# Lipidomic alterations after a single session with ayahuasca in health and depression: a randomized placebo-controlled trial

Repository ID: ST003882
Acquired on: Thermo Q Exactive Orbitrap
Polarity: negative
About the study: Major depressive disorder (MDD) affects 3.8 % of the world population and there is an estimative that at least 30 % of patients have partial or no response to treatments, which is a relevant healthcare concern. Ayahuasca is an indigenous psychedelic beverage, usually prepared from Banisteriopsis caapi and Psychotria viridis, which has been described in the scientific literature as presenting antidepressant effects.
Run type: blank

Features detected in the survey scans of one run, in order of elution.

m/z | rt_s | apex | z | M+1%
143.9914 | 114 | 4.1e5 | - | -
276.9430 | 114 | 4.0e5 | - | -
381.0093 | 114 | 3.9e5 | - | -
418.9672 | 114 | 3.7e5 | - | -
291.0077 | 114 | 3.6e5 | - | -
336.9097 | 114 | 3.6e5 | 1 | 26
209.0044 | 114 | 3.2e5 | - | -
373.0106 | 114 | 3.0e5 | - | -
403.0002 | 114 | 2.3e5 | - | -
500.9160 | 114 | 2.3e5 | - | -
551.0321 | 114 | 1.6e5 | - | -
282.9483 | 114 | 1.5e5 | - | -
463.0124 | 114 | 1.3e5 | - | -
142.9098 | 114 | 9.8e4 | - | -
522.9518 | 114 | 9.3e4 | - | -
358.8916 | 114 | 7.7e4 | - | -
364.9514 | 114 | 7.5e4 | - | -
122.0249 | 114 | 7.3e4 | - | -
197.9632 | 115 | 2.5e5 | - | -
496.8902 | 115 | 1.7e5 | - | -
556.8567 | 115 | 1.5e5 | 1 | 44
455.0137 | 115 | 1.4e5 | - | -
474.9082 | 115 | 7.4e4 | - | -
375.2023 | 115 | 6.9e4 | - | -
144.0277 | 116 | 2.3e5 | - | -
345.0157 | 116 | 1.6e5 | - | -
127.9965 | 116 | 1.3e5 | - | -
327.0005 | 116 | 9.3e4 | - | -
183.0047 | 116 | 7.4e4 | - | -
381.2107 | 117 | 2.3e5 | 1 | 23
118.9696 | 117 | 1.8e5 | - | -
147.9630 | 117 | 1.7e5 | - | -
230.0282 | 117 | 1.4e5 | - | -
148.9701 | 117 | 2.6e5 | - | -
467.3118 | 117 | 1.8e5 | - | -
945.2257 | 117 | 1.1e5 | - | -
616.8233 | 117 | 7.8e4 | - | -
229.1445 | 117 | 7.5e4 | - | -
244.0440 | 117 | 7.0e4 | - | -
231.1754 | 119 | 2.2e5 | - | -
146.9599 | 119 | 1.3e5 | - | -
234.1580 | 120 | 2.3e5 | - | -
415.2337 | 120 | 7.1e4 | - | -
140.9129 | 121 | 1.1e5 | - | -
141.0617 | 123 | 1.5e5 | - | -
247.1703 | 124 | 2.8e5 | - | -
172.9500 | 124 | 8.2e4 | - | -
456.8433 | 125 | 7.5e4 | - | -
697.4745 | 126 | 9.0e4 | - | -
140.9724 | 127 | 1.6e5 | - | -
290.8836 | 127 | 7.1e4 | - | -
435.8610 | 128 | 1.5e5 | - | -
141.0115 | 129 | 2.9e5 | - | -
516.8100 | 129 | 7.5e4 | - | -
534.8207 | 132 | 1.1e5 | - | -
125.9002 | 132 | 9.2e4 | - | -
228.2050 | 133 | 2.6e5 | - | -
470.8281 | 133 | 9.7e4 | - | -
111.0201 | 133 | 7.1e4 | - | -
141.0114 | 134 | 3.1e5 | - | -
172.9500 | 134 | 7.6e4 | - | -
537.3470 | 135 | 1.0e5 | - | -
330.9018 | 137 | 1.5e5 | - | -
172.9655 | 137 | 8.6e4 | - | -
141.0619 | 140 | 1.5e5 | - | -
162.9400 | 140 | 6.8e4 | - | -
589.3387 | 140 | 1.3e5 | 1 | 37
146.9721 | 140 | 1.2e5 | - | -
755.5162 | 141 | 7.7e4 | - | -
140.9738 | 142 | 1.2e5 | - | -
146.9598 | 143 | 1.1e5 | - | -
125.9000 | 143 | 1.0e5 | - | -
282.2522 | 144 | 6.9e4 | - | -
433.3170 | 145 | 7.2e4 | - | -
333.2283 | 146 | 9.8e4 | - | -
141.0114 | 146 | 3.0e5 | - | -
431.3015 | 147 | 1.5e5 | - | -
218.9635 | 147 | 1.1e5 | - | -
512.8388 | 148 | 1.4e5 | - | -
314.8735 | 149 | 9.5e4 | - | -
350.8502 | 149 | 7.2e4 | - | -
654.8086 | 150 | 1.1e5 | - | -
293.9456 | 150 | 9.5e4 | - | -
468.3086 | 151 | 8.4e4 | - | -
172.9501 | 151 | 7.7e4 | - | -
129.0194 | 151 | 9.6e4 | - | -
141.0630 | 152 | 1.1e5 | - | -
146.9720 | 152 | 1.0e5 | - | -
175.0976 | 153 | 8.8e4 | - | -
259.1189 | 153 | 7.6e4 | - | -
312.8990 | 154 | 2.7e5 | - | -
431.8353 | 154 | 6.8e4 | - | -
573.8052 | 154 | 6.9e4 | - | -
141.0115 | 157 | 2.8e5 | - | -
433.3173 | 157 | 8.4e4 | - | -
392.8511 | 157 | 8.1e4 | - | -
813.5585 | 157 | 9.3e4 | - | -
291.1969 | 157 | 8.9e4 | - | -
172.9656 | 157 | 7.9e4 | - | -
146.9721 | 159 | 1.1e5 | - | -
628.7461 | 160 | 6.9e4 | - | -
508.8128 | 161 | 1.4e5 | - | -
153.0922 | 161 | 7.2e4 | - | -
275.9713 | 162 | 8.0e4 | - | -
141.0115 | 163 | 2.9e5 | - | -
375.8941 | 163 | 1.8e5 | - | -
294.9427 | 163 | 7.4e4 | - | -
452.8727 | 165 | 9.3e4 | - | -
146.9720 | 166 | 1.1e5 | - | -
125.9001 | 166 | 1.0e5 | - | -
431.3015 | 167 | 1.8e5 | - | -
123.0565 | 167 | 7.1e4 | - | -
436.8584 | 169 | 9.6e4 | - | -
279.9181 | 169 | 4.2e5 | - | -
371.8684 | 171 | 2.1e5 | - | -
117.0194 | 171 | 7.6e4 | - | -
350.8502 | 173 | 6.8e4 | - | -
146.9720 | 174 | 1.3e5 | - | -
430.8358 | 174 | 2.2e5 | - | -
125.9002 | 174 | 1.1e5 | - | -
372.8653 | 176 | 1.7e5 | - | -
494.8282 | 176 | 1.3e5 | - | -
871.6001 | 177 | 9.3e4 | - | -
165.0193 | 177 | 7.3e4 | - | -
628.7466 | 177 | 7.3e4 | - | -
217.1081 | 177 | 7.6e4 | - | -
226.1450 | 177 | 7.1e4 | - | -
155.1078 | 178 | 8.7e4 | - | -
352.8572 | 178 | 8.3e4 | - | -
311.9017 | 179 | 4.1e5 | - | -
572.8057 | 179 | 1.4e5 | - | -
172.9502 | 179 | 7.6e4 | - | -
358.9463 | 179 | 7.4e4 | - | -
141.0116 | 180 | 2.7e5 | - | -
294.8884 | 180 | 2.7e5 | - | -
467.3122 | 180 | 1.6e5 | - | -
142.0122 | 180 | 9.9e4 | - | -
280.2365 | 180 | 7.4e4 | - | -
255.1239 | 180 | 7.4e4 | - | -
125.9001 | 181 | 1.2e5 | - | -
442.8668 | 183 | 1.7e5 | - | -
279.9180 | 183 | 2.4e5 | - | -
171.0664 | 183 | 7.1e4 | - | -
448.8464 | 184 | 1.1e5 | - | -
253.1446 | 184 | 7.8e4 | - | -
274.8796 | 185 | 8.3e4 | - | -
286.9510 | 186 | 7.4e4 | - | -
113.0245 | 186 | 6.8e4 | - | -
348.2756 | 188 | 3.7e5 | 1 | 25
237.9506 | 189 | 1.1e5 | - | -
348.8757 | 189 | 2.2e5 | - | -
358.9517 | 189 | 7.5e4 | - | -
364.1618 | 190 | 9.5e4 | - | -
235.9210 | 192 | 7.9e4 | - | -
141.0114 | 192 | 2.8e5 | - | -
146.9602 | 192 | 1.4e5 | - | -
1029.6124 | 193 | 1.5e5 | 1 | 63
366.9935 | 193 | 1.5e5 | - | -
406.9362 | 193 | 9.0e4 | - | -
375.1661 | 193 | 7.4e4 | - | -
146.9611 | 194 | 1.1e5 | - | -
519.2797 | 194 | 8.5e4 | - | -
221.9994 | 194 | 1.2e5 | - | -
314.9806 | 195 | 2.1e5 | - | -
125.9002 | 195 | 1.1e5 | - | -
468.8368 | 195 | 8.6e4 | - | -
353.9297 | 195 | 7.5e4 | - | -
193.0870 | 195 | 6.8e4 | - | -
538.9986 | 196 | 2.2e5 | - | -
472.9171 | 196 | 9.4e4 | - | -
271.9256 | 197 | 8.2e4 | - | -
431.2288 | 197 | 8.9e4 | - | -
276.9314 | 198 | 1.2e5 | - | -
218.0429 | 198 | 7.3e4 | - | -
217.0232 | 199 | 7.4e4 | - | -
113.0245 | 199 | 6.9e4 | - | -
450.8809 | 199 | 6.9e4 | - | -
136.9361 | 199 | 6.8e4 | - | -
390.9139 | 200 | 2.6e5 | - | -
457.9986 | 200 | 1.2e5 | - | -
452.2943 | 200 | 7.9e4 | - | -
147.9702 | 200 | 7.0e4 | - | -
257.1031 | 200 | 6.9e4 | - | -
217.0892 | 200 | 2.1e5 | - | -
190.8946 | 200 | 1.6e5 | - | -
929.6421 | 200 | 7.0e4 | - | -
216.9943 | 201 | 4.3e5 | - | -
330.8927 | 201 | 2.2e5 | - | -
194.9281 | 201 | 1.3e5 | - | -
395.9830 | 201 | 1.0e5 | - | -
141.0921 | 201 | 7.8e4 | - | -
345.1556 | 201 | 7.7e4 | - | -
149.0608 | 201 | 7.3e4 | - | -
225.7958 | 201 | 7.2e4 | - | -
217.0172 | 202 | 1.9e5 | - | -
302.9991 | 202 | 1.6e5 | - | -
157.9942 | 202 | 7.3e4 | - | -
231.0874 | 202 | 6.9e4 | - | -
279.9180 | 203 | 3.4e5 | - | -
318.9951 | 203 | 2.9e5 | - | -
